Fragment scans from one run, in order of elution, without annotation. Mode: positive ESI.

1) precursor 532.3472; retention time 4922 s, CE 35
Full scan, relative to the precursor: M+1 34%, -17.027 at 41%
high	353.3033,514.3699
mid	190.9614,207.1443,225.1687,261.2998,352.6953,487.0994,496.5644,497.3865,502.2562,515.1671,523.0545
low	155.1839,181.0070,245.9919,250.1684,266.7857,273.1984,317.0493,335.2756,404.4505,405.3618,414.9929,431.3972,441.2938,443.3392,444.1675,446.8211,488.4005,500.0440,503.0971,513.7631,520.2485

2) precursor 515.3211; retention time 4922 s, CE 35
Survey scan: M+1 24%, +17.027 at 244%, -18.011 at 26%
high	174.9224,233.2113,238.9501,263.3252,441.2963,463.9290,470.2104,497.5078,498.5395
mid	163.0637,225.8830,231.2443,254.2613,267.3166,325.0446,349.0617,350.9869,367.1027,381.4322,382.3515,386.8325,389.3007,422.9250,431.4277,455.4884,466.3864,469.3477,487.1905,500.4377

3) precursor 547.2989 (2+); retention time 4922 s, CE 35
high	502.4300,574.4097
mid	520.3725,573.2969,989.7150
low	234.3926,267.0936,296.5282,311.2216,472.1635,503.3362,521.3900,528.4028,529.5156,537.8596,572.3326,591.1663

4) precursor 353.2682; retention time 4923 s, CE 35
high	261.2523
mid	243.2569,279.2972,335.2321
low	163.1298,173.1494,292.9601,317.1645

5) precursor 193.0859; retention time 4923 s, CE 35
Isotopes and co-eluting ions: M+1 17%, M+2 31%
high	163.1239,164.9609
mid	135.0028
low	105.0747,107.0295,133.1083,139.0830,150.9858,152.0468,160.9719,175.0950

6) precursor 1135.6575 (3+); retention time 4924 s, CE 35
high	958.9030,1282.8588,1364.6182,1458.7094
mid	819.9728,821.6478,973.2725,994.1445,1051.0813,1061.4656,1122.9598,1180.7415,1181.4304,1209.7498,1283.8030,1302.4365,1303.4443,1408.3392,1417.3119,1440.3361,1441.0702,1488.2181
low	486.7473,639.1649,866.4943,923.1853,938.0278,995.5013,1017.8578,1243.8948,1366.0862,1409.0426,1414.7606,1486.6315,1558.5250,1771.4388

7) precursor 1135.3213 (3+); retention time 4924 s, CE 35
high	972.3295,1282.6990,1440.2631
mid	445.1644,681.6141,825.5753,862.4250,954.5914,994.3394,1032.7538,1039.2939,1051.0792,1060.8269,1108.8286,1209.6770,1283.5166,1303.5042,1364.1371,1407.6498,1428.6168,1441.3632,1458.7955,1515.4122,1670.8425,1671.7103
low	335.0972,469.1528,810.6495,820.2982,828.6200,866.7487,959.0240,1036.8273,1041.7756,1107.0597,1116.3011

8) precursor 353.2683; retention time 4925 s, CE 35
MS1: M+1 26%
high	261.1382
mid	243.2852,279.2234,335.2589
low	123.1016,135.1592,148.9381,187.0936,233.0482

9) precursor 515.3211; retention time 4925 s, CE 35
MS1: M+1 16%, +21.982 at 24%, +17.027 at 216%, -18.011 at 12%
high	423.2816,497.4190
mid	229.1358,265.3320,295.1164,301.3406,331.2943,332.0498,358.3788,380.4210,385.0897,408.7790,415.0572,417.2401,463.9684,486.5241
low	237.2278,405.4566

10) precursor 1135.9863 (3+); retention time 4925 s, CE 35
high	958.8673,994.2673,1180.6960,1282.6488,1283.2793,1283.8953,1364.2689,1365.2363,1407.7120,1440.8959,1458.5254,1459.4049
mid	821.3838,822.5194,826.4901,893.3250,923.2765,949.5797,973.0684,987.4673,995.1145,1050.5840,1051.5608,1092.3129,1107.6370,1116.7988,1181.7750,1191.8066,1209.1453,1209.9803,1284.7947,1304.5616,1408.9725,1417.0334,1460.7524,1488.3234

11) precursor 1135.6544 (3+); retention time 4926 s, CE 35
high	1050.7747,1180.9657,1209.1337,1364.4062,1408.4199,1458.5614,1459.3512
mid	487.2283,588.3204,866.5229,958.6202,959.3145,973.2183,985.2515,986.7532,994.2098,999.0881,1004.2297,1038.5811,1042.6053,1051.6760,1123.2632,1209.9789,1283.0833,1303.3076,1347.8976,1415.7697,1417.6307,1427.3901,1440.5498,1441.4867,1487.8893,1488.6061
low	675.6552,1302.3625,1430.9135

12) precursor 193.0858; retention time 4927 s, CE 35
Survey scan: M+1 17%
high	162.9901,165.0120
mid	135.0118
low	105.0725,106.9758,133.0389,139.0211,151.0067,152.0646,161.0245,175.0302

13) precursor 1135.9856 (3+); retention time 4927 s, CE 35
high	994.2605,1050.7161,1283.0261,1408.5201,1458.3539,1459.0901
mid	621.2034,820.1439,821.6495,822.2703,922.8922,958.6251,973.2478,1004.4717,1043.8873,1044.6578,1051.7582,1108.0627,1117.7223,1123.6121,1180.5054,1181.6727,1191.3335,1209.6384,1210.3860,1283.9438,1285.0710,1304.2085,1364.2872,1364.9918,1417.2323,1440.7152
low	471.0751,825.6576,1505.8987,1773.2711

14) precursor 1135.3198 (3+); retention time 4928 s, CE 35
high	972.4596,1038.2427,1107.1821,1282.7382,1440.4852,1458.4425
mid	375.0024,424.9953,639.2991,819.6382,826.6556,923.3641,958.6935,967.1166,968.9220,994.3933,1005.5552,1041.9431,1050.1648,1051.2142,1052.8154,1059.5251,1209.6134,1283.7627,1302.0531,1312.7899,1364.3324,1364.9565,1459.4025,1486.7638,1515.1866,1536.7416,1631.1400
low	820.2579,1441.6556,1552.2465

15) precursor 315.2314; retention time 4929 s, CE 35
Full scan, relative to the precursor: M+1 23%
high	175.0602,255.2912,283.1852,296.9550
mid	177.1164,183.1853,265.2885,270.7999,273.1006,287.3550,300.0507
low	108.8505,118.8815,122.9950,134.9363,148.9947,159.0234,161.1477,167.1674,171.0859,185.0979,199.0030,201.0616,209.2571,217.1379,222.2735,225.2265,227.2075,237.1274,241.2386,267.1569,273.8536,279.1115,297.7049,299.1527,300.9277

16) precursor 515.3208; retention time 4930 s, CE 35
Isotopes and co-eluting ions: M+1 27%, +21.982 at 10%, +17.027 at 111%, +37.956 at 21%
high	357.7357,382.3338,456.0058,456.6509,471.3815,480.3475,485.3013,498.4024,499.1379,500.4465
mid	150.0184,192.1318,221.0694,227.0998,304.0154,328.3738,419.3732,438.3849,462.1530,470.2003,474.3774,507.7116

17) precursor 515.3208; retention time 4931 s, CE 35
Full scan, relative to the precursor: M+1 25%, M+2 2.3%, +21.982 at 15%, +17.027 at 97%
high	262.2644,383.3290,448.3995,484.7479,488.2852,498.1379,507.7697
mid	186.9429,198.1998,279.0794,283.9931,303.3207,320.0298,337.3647,355.0749,360.3737,377.4020,380.0897,443.7950,464.1124,472.7534,480.1370,498.7861,501.3283
low	470.3354

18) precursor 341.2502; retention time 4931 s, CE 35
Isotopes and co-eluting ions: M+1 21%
high	323.2350
low	135.0596,247.2057,305.2008

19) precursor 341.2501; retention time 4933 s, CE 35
high	323.2968
mid	322.6779
low	135.0411,149.0614,247.1754,305.2177

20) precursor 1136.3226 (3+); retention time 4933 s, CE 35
high	959.0118,994.4631,1050.8367,1123.8440,1181.0171,1209.3981,1283.1743,1364.7489,1440.5992,1458.6052,1459.6458
mid	590.2401,715.8316,820.1720,821.9438,866.6555,960.2689,973.5148,988.2623,1005.1707,1044.1117,1045.0696,1051.5847,1108.5956,1117.4603,1210.3567,1284.3496,1302.8406,1408.2919,1417.7472,1441.2548,1449.1381,1488.3629,1515.4573
low	762.6533,1409.1642

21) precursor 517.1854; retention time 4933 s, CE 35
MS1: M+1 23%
high	277.2043,323.2401,382.3744,404.1980,444.4203,471.4780,499.3925,500.1331
mid	151.0739,163.1180,192.1828,238.1817,265.2546,308.1285,376.4241,385.4119,407.4224,409.2275,458.4278,459.4750,461.8615,472.1467,473.2031,475.3687,484.4582,487.0199,498.4307
low	149.8195

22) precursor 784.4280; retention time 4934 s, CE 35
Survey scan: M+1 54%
high	622.2845
mid	604.3424

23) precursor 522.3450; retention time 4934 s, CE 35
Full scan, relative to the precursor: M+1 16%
high	504.3448
mid	184.0290,184.9869
low	186.0534,502.4949

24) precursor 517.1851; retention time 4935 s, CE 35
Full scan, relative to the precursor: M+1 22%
high	323.2385,498.7410
mid	217.0574,262.1691,268.1021,327.0350,380.8930,414.9324,416.2768,421.4119,429.4288,439.5264,467.0157,468.9750,472.2466,480.7430,485.1707,499.4614
low	220.8802,361.3884,445.4835,500.7106

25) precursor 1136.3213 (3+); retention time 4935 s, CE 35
high	958.7129,1050.7457,1181.2324,1282.9841,1283.8804,1365.5316,1440.5289,1441.2419,1458.2850,1459.0332
mid	867.3051,923.6981,973.4800,987.6042,994.1099,994.7671,1044.3918,1051.7441,1069.8169,1117.5317,1118.6166,1123.7087,1125.9398,1209.4700,1210.4991,1304.3843,1364.3862,1408.3550,1409.1038,1417.2438,1418.0742,1442.0411,1459.9995,1488.2754,1557.0712,1733.0994

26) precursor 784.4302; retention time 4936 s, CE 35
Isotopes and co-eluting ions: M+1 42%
high	622.3334
mid	604.3004

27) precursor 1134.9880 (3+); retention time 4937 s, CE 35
high	810.4608,972.4606,1440.4424,1458.6154
mid	468.7706,469.3822,534.1854,666.0417,667.4968,825.5403,866.9104,932.5732,958.7975,1038.4471,1066.1178,1079.2524,1282.8530,1364.6709,1428.0800,1514.5907,1557.4366
low	352.2769,382.2142,762.4553,818.4377,887.0717,949.7012,987.5128,1018.4170,1042.2428,1317.8933,1374.6533,1415.6858,1449.4650,1459.3588,1793.8132

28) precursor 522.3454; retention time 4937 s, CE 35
high	504.4995
mid	183.9860,185.0144,503.4028
low	186.1292,502.5258

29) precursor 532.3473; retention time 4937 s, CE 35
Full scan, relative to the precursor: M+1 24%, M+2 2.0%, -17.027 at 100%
high	225.2282,515.3155
mid	226.1826,353.3162,354.2562,479.0895,490.9714,516.0197
low	169.1482,177.1188,213.0342,228.9215,249.2609,251.2202,271.1288,282.7040,309.7325,311.3672,321.1242,336.2996,339.2363,340.9544,349.7693,358.1040,399.9708,443.9567,447.3934,459.2809,471.2510,472.2702,474.5520,477.3798,489.9398,494.3776,498.1015,516.9424

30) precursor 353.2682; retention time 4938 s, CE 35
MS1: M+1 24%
high	262.2529,336.3218
mid	244.2470,261.3058,280.0753,313.0795,326.3218
low	121.1121,135.0794,149.0697,150.1849,164.1434,174.1301,188.1189,202.0717,318.2705,331.1179

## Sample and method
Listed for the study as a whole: Petroselinum crispum, blank sample
Mass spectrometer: LTQ-FT (Thermo Fisher Scientific)
Sample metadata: organism: Petroselinum crispum; tissue: shoot; treatment: greenhouse grown, 34S labeled
Study: LC-MS analysis of parsley
